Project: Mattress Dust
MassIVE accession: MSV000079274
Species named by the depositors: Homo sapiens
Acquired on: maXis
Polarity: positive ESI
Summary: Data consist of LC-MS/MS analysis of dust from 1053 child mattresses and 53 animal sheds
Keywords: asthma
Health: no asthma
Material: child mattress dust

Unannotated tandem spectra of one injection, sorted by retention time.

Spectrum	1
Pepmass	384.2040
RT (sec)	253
  Ion m/z rel. int.
 384.2027      1000
 359.6836       116
 177.1133       108
$$$$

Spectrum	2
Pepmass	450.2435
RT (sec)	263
  Ion m/z rel. int.
 450.2429      1000
 447.7390       112
 177.1117        86
 233.0675        67
 277.0963        61
 133.0842        58
 144.0796        50
 448.2474        44
$$$$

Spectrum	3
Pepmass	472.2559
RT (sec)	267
  Ion m/z rel. int.
 472.2549      1000
 133.0840       156
 177.1105       122
 469.7480        96
 469.2493        85
 144.0774        81
 435.2213        49
 240.1093        43
$$$$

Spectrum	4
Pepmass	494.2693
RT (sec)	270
  Ion m/z rel. int.
 494.2709      1000
 166.0877       135
 177.1112        93
 133.0856        85
 221.1423        69
 491.2643        60
 331.1677        55
 144.0793        55
 491.7654        47
$$$$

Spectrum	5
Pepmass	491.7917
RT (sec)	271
  Ion m/z rel. int.
 133.0858      1000
 177.1127       814
 166.0881       776
 221.1367       769
 144.0774       587
 124.0785       485
$$$$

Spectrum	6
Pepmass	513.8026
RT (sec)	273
  Ion m/z rel. int.
 133.0859      1000
 177.1100       481
 144.0769       424
 166.0911       353
 188.1025       216
 221.1336       213
 146.0960       199
 124.0785       194
 102.0684       175
 219.0737       168
$$$$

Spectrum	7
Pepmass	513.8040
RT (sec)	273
  Ion m/z rel. int.
 177.1129      1000
 133.0849       862
 144.0755       819
 174.0705       491
 219.0783       371
 188.1020       342
 237.0919       308
$$$$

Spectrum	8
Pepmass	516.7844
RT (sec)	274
  Ion m/z rel. int.
 516.7831      1000
 221.1394       145
 177.1106       142
 133.0846       129
 166.0901       111
 144.0742       100
$$$$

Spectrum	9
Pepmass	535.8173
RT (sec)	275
  Ion m/z rel. int.
 144.0770      1000
 177.1100       998
 133.0853       881
 166.0885       609
 221.1395       405
 188.1017       217
$$$$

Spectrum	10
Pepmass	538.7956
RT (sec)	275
  Ion m/z rel. int.
 538.7969      1000
 144.0755        80
 177.1126        79
 188.1031        77
 535.7841        74
 133.0870        62
 166.0882        47
$$$$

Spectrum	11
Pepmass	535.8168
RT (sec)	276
  Ion m/z rel. int.
 177.1118      1000
 133.0856       856
 144.0790       782
 166.0887       507
 221.1428       440
$$$$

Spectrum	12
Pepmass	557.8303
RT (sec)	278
  Ion m/z rel. int.
 133.0857      1000
 177.1098       957
 166.0890       825
 144.0770       691
 221.1388       477
 188.1069       401
 240.1163       330
 102.0689       325
 146.0901       288
 375.1954       286
 284.1372       267
 134.0893       244
$$$$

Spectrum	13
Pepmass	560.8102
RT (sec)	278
  Ion m/z rel. int.
 560.8091      1000
 144.0755       128
 221.1429        74
 557.7929        59
 177.1163        55
 134.0903        54
 166.0868        49
$$$$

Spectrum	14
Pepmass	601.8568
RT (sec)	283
  Ion m/z rel. int.
 133.0839      1000
 144.0750       807
 177.1109       657
 221.1377       438
 166.0887       424
 284.1328       242
 579.8309       207
 240.1203       193
$$$$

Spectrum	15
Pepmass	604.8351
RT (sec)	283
  Ion m/z rel. int.
 604.8351      1000
 133.0856       170
 177.1116       139
 166.0911       100
 602.3203        77
 144.0744        67
$$$$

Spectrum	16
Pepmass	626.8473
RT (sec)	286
  Ion m/z rel. int.
 626.8510      1000
 144.0762       113
 624.3493        83
 624.8328        73
 133.0840        63
 166.0882        61
 177.1119        58
$$$$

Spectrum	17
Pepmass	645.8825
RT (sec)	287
  Ion m/z rel. int.
 133.0853      1000
 177.1117       652
 144.0773       627
 166.0878       627
 188.1022       350
 221.1404       282
 210.1170       258
 178.1133       208
$$$$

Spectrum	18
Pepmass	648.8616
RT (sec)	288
  Ion m/z rel. int.
 648.8613      1000
 133.0850       201
 177.1113       138
 166.0873       114
 144.0764        79
$$$$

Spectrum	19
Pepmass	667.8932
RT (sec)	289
  Ion m/z rel. int.
 177.1104      1000
 133.0840       851
 166.0903       791
 144.0770       772
 188.0999       414
 551.2808       203
 221.1389       174
$$$$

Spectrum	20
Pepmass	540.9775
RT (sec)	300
  Ion m/z rel. int.
 133.0843      1000
 177.1117       944
 188.1030       576
 166.0898       412
 144.0768       402
 221.1384       387
 139.0346       218
 375.2010       192
 331.1660       181
 174.0696       173
 178.1146       167
 210.1128       167
 427.2293       166
 137.0616       160
 539.3136       156
 437.2305       136
$$$$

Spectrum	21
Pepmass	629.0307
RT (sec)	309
  Ion m/z rel. int.
 144.0772      1000
 177.1130       943
 166.0886       894
 133.0853       761
 188.1001       556
 221.1386       447
 124.0793       321
 232.1294       304
 210.1163       286
 102.0672       270
 551.3188       229
 569.2949       214
 146.0951       184
 254.1411       183
 218.0984       149
$$$$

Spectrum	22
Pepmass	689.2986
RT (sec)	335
  Ion m/z rel. int.
 689.2984      1000
 561.2471        13
$$$$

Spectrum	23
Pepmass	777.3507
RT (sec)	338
  Ion m/z rel. int.
 777.3497      1000
 473.1940        13
$$$$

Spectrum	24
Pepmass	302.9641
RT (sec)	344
  Ion m/z rel. int.
 249.9843      1000
 251.9809       288
 215.0149       193
 187.0220       159
 220.9807       150
 189.0090       121
 250.9879       114
 217.0030       113
 222.9805        91
 219.0032        84
 218.0153        71
 174.9587        56
 128.0045        52
$$$$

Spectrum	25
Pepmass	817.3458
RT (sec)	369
  Ion m/z rel. int.
 817.3465      1000
 173.0855        21
 240.2310        15
$$$$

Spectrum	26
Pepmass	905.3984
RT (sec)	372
  Ion m/z rel. int.
 905.3959      1000
 365.2805        25
$$$$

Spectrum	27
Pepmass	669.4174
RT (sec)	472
  Ion m/z rel. int.
 669.4172      1000
 254.2479        73
$$$$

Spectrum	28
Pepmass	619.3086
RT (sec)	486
  Ion m/z rel. int.
 619.3088      1000
 499.3612        86
 500.3685        39
 617.3764        27
$$$$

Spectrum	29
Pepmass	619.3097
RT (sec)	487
  Ion m/z rel. int.
 619.3096      1000
 499.3587        77
 500.3585        24
 133.0839        15
$$$$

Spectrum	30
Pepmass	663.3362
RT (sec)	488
  Ion m/z rel. int.
 663.3342      1000
 543.3889        87
$$$$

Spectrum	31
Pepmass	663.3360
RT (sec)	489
  Ion m/z rel. int.
 663.3359      1000
 543.3882        43
 544.3909        28
 583.3763        19
 563.3961        18
$$$$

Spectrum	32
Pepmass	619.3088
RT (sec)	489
  Ion m/z rel. int.
 619.3109      1000
 499.3599       101
 617.3651        54
 539.3520        48
 133.0853        38
$$$$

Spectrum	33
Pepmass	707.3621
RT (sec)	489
  Ion m/z rel. int.
 707.3579      1000
 587.4082        44
 607.4315        40
 606.4276        31
 605.4247        29
$$$$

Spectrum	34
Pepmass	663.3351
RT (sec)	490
  Ion m/z rel. int.
 663.3353      1000
 543.3845        61
 133.0822        34
 177.1142        31
$$$$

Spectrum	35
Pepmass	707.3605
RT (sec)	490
  Ion m/z rel. int.
 707.3610      1000
 607.4301        41
$$$$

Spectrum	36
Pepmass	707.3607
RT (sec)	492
  Ion m/z rel. int.
 707.3616      1000
 607.4301        95
 587.4082        64
 605.4246        56
 606.4205        37
$$$$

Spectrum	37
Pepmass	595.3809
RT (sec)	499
  Ion m/z rel. int.
 595.3821      1000
 517.3684        39
$$$$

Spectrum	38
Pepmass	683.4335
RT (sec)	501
  Ion m/z rel. int.
 683.4323      1000
 597.3244        12
$$$$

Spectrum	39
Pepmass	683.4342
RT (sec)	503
  Ion m/z rel. int.
 683.4347      1000
$$$$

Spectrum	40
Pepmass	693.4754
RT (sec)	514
  Ion m/z rel. int.
 693.4741      1000
 133.0835        16
$$$$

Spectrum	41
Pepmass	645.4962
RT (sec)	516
  Ion m/z rel. int.
 133.0862      1000
 177.1121       706
 257.2447       352
 627.4750       337
 134.0894       321
 301.2729       227
 265.1656       225
 178.1155       174
$$$$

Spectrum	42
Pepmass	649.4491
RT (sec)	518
  Ion m/z rel. int.
 649.4486      1000
 133.0840        54
$$$$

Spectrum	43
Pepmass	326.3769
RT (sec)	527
  Ion m/z rel. int.
 326.3782      1000
 186.2209       245
$$$$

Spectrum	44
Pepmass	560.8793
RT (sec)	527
  Ion m/z rel. int.
 144.0760      1000
 177.1130       835
 289.1598       743
 282.2800       650
 133.0869       570
$$$$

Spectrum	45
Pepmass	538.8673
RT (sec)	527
  Ion m/z rel. int.
 133.0840      1000
 144.0770       958
 333.1914       544
 177.1151       527
 340.3214       433
 377.2170       422
 221.1411       331
 283.2584       322
 134.0912       287
 419.2186       271
 525.2865       267
$$$$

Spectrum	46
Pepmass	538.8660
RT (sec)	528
  Ion m/z rel. int.
 177.1099      1000
 133.0855       744
 333.1849       449
 221.1376       422
 377.2133       397
 289.1579       306
 166.0897       290
 419.2235       288
$$$$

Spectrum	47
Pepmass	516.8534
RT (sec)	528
  Ion m/z rel. int.
 166.0864      1000
 177.1114       997
 133.0853       859
 333.1902       816
 144.0762       592
 481.2594       535
 309.1928       492
 377.2173       451
 188.0973       448
 221.1355       448
 289.1621       381
$$$$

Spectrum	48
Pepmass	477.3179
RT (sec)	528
  Ion m/z rel. int.
 477.3182      1000
 474.3516       100
 475.3477        68
 475.3033        52
 343.2168        51
 171.0607        49
 337.1615        39
$$$$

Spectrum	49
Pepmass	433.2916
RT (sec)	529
  Ion m/z rel. int.
 433.2910      1000
 431.2855       555
 293.1359        76
 430.3241        58
 311.2966        41
$$$$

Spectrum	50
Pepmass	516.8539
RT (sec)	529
  Ion m/z rel. int.
 133.0844      1000
 177.1120       569
 333.1895       550
 375.2155       435
 166.0895       433
 377.2109       430
 144.0769       348
 121.0651       333
 188.1013       333
 289.1639       322
 305.2486       246
 221.1353       241
 421.2379       235
$$$$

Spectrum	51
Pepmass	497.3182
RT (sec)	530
  Ion m/z rel. int.
 497.3176      1000
 133.0857       103
 494.8118        60
 144.0777        50
 289.1579        50
 333.1856        47
 177.1120        43
 481.2530        43
 377.2109        39
 221.1392        31
$$$$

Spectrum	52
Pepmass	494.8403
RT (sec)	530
  Ion m/z rel. int.
 133.0866      1000
 177.1107       713
 377.2182       564
 333.1862       524
 413.2855       418
 427.2130       349
 166.0879       284
 289.1589       269
 221.1369       265
 144.0791       261
 378.2195       261
 155.1018       252
 305.1443       250
 375.1963       248
 481.2599       237
$$$$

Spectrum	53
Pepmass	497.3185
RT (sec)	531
  Ion m/z rel. int.
 497.3162      1000
 144.0758        83
 177.1116        74
 133.0842        69
 427.2076        63
 333.1886        57
 494.3072        55
 413.2866        47
$$$$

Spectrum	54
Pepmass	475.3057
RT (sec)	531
  Ion m/z rel. int.
 475.3053      1000
 473.3436       177
 133.0865       136
 144.0790       103
 282.2812        95
 375.2108        85
 333.1861        65
 419.2270        43
 289.1608        41
 377.2076        41
 472.3131        40
 188.1039        39
$$$$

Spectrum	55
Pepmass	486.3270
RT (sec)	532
  Ion m/z rel. int.
 427.2148      1000
 133.0854       780
 333.1888       487
$$$$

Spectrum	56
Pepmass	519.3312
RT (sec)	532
  Ion m/z rel. int.
 519.3292      1000
 517.3667       691
 282.2782       442
 381.1875       385
 181.0012       301
 162.9903       275
$$$$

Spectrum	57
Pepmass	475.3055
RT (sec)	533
  Ion m/z rel. int.
 475.3045      1000
 333.1898       148
 282.2773       143
 473.3429       128
 289.1578        94
 144.0762        80
 177.1118        67
 166.0913        64
$$$$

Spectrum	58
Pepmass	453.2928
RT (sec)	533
  Ion m/z rel. int.
 453.2923      1000
 144.0773       102
 177.1118        79
 377.2134        62
 333.1855        58
 133.0865        54
$$$$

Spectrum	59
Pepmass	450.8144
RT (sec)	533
  Ion m/z rel. int.
 133.0869      1000
 333.1872       797
 166.0919       680
 429.2788       664
 144.0756       636
 377.2122       526
 289.1632       425
$$$$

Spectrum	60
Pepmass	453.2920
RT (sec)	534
  Ion m/z rel. int.
 453.2906      1000
 377.2156       237
 177.1098       173
 450.7847       129
 221.1390        98
 289.1600        90
 261.2181        86
$$$$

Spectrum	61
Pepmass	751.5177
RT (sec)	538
  Ion m/z rel. int.
 751.5193      1000
$$$$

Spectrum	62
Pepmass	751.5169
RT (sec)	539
  Ion m/z rel. int.
 751.5171      1000
 751.6837        19
$$$$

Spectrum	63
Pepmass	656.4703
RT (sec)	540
  Ion m/z rel. int.
 656.4695      1000
 133.0879       214
 177.1091       135
 459.2784        55
 175.0949        46
$$$$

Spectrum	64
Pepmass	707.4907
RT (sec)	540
  Ion m/z rel. int.
 707.4897      1000
 177.1120         9
$$$$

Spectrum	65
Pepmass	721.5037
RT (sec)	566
  Ion m/z rel. int.
 721.5066      1000
 283.2602        45
$$$$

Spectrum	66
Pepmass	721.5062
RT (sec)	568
  Ion m/z rel. int.
 721.5061      1000
 283.2620        34
$$$$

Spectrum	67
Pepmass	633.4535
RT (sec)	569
  Ion m/z rel. int.
 633.4547      1000
 283.2616        23
$$$$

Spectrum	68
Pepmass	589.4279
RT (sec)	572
  Ion m/z rel. int.
 589.4290      1000
$$$$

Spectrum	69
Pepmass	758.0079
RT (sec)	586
  Ion m/z rel. int.
 133.0860      1000
 177.1116       954
 166.0897       840
 221.1403       520
 311.2970       506
 421.2397       368
 188.1005       335
 144.0767       324
 333.1918       322
 377.2103       316
 254.1396       287
 178.1112       270
 313.2991       235
$$$$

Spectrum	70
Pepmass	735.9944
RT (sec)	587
  Ion m/z rel. int.
 133.0860      1000
 734.4443      1000
 188.1022       673
 166.0907       643
 177.1118       603
 144.0757       526
 377.2120       521
 311.2929       517
 312.3047       357
 734.1102       350
 501.3415       333
 322.2440       303
 232.1286       284
 331.1754       246
$$$$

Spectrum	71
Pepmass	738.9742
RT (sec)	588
  Ion m/z rel. int.
 738.9749      1000
 166.0895       115
 144.0761        96
 133.0877        88
 377.2134        78
 311.2914        63
 177.1111        62
 221.1366        46
 457.3118        34
 735.5258        33
 254.1444        32
 529.3790        31
 333.1838        31
 736.4839        31
 210.1156        30
 188.1013        30
$$$$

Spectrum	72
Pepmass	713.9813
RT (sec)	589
  Ion m/z rel. int.
 311.2950      1000
 133.0857       644
 144.0761       513
 177.1111       374
 166.0890       360
 188.1021       305
 427.3001       234
 124.0808       212
 377.2195       212
 421.2426       205
 313.3014       170
 221.1397       154
 312.2994       149
 265.1630       132
 178.1132       131
 232.1309       131
 210.1213       130
 146.0925       129
$$$$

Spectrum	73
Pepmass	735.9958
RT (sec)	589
  Ion m/z rel. int.
 133.0854      1000
 144.0752       897
 177.1130       809
 311.2949       455
 734.1135       390
 377.2130       371
 166.0884       360
 734.4464       341
 313.3048       253
 421.2369       249
$$$$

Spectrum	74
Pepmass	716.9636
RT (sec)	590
  Ion m/z rel. int.
 716.9603      1000
 311.2936       290
 133.0849       130
 177.1120       126
 144.0771        75
 166.0893        75
 421.2430        68
 312.2965        66
 313.3081        61
 322.2397        60
 333.1844        54
 254.1414        48
 221.1369        47
 265.1573        44
 289.1624        43
 377.2109        42
 188.1018        37
 441.3202        36
$$$$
